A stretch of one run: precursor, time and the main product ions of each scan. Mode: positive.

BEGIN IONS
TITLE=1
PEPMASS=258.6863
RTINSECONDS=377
79.088 492
183.177 321
201.190 525
219.194 465
231.052 205
239.129 609
239.174 297
241.203 497
247.178 999
257.141 627
END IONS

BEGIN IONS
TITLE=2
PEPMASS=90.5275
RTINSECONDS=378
79.018 999
80.363 333
88.022 642
END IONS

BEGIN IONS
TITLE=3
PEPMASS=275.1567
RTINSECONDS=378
120.996 62
169.060 40
175.969 56
189.039 93
239.136 134
251.073 39
257.149 126
257.186 61
258.142 32
275.154 999
END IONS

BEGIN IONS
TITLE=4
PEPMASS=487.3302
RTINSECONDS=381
207.165 242
271.137 317
292.897 293
334.882 258
345.652 270
460.059 272
468.819 272
482.936 321
484.785 999
485.340 433
END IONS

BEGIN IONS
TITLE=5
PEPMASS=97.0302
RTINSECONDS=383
88.023 999
END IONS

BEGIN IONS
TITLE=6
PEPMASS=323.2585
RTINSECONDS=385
161.065 126
183.080 351
251.081 104
272.891 147
285.173 139
301.174 166
305.879 97
321.121 112
321.236 96
323.258 999
END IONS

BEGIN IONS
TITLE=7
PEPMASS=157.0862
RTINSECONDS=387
106.965 55
137.966 42
138.994 122
157.083 999
END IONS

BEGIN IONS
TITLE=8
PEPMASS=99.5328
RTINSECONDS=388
87.005 194
88.023 999
91.030 85
91.050 56
97.032 155
97.117 55
END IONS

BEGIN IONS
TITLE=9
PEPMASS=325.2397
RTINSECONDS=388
185.134 136
235.114 123
268.717 140
269.924 126
289.099 128
301.174 153
318.033 195
323.111 245
323.256 339
325.235 999
END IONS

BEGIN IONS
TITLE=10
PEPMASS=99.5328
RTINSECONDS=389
88.024 999
97.031 309
END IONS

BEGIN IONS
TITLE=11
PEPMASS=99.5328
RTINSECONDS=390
79.020 245
80.106 98
88.025 999
97.028 438
END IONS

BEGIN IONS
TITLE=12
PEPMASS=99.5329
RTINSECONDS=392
79.018 306
88.025 885
91.026 369
97.028 999
END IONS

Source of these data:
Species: Homo sapiens
Instrument: maXis
Study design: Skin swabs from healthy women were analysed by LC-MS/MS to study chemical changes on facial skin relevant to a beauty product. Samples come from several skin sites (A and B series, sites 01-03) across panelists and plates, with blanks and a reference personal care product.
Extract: ethanol-water 1:1
Material: facial skin swab
Method: C18 reverse phase, ESI positive, maXis
Clinical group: healthy
Title: Shiseido skin samples
Repository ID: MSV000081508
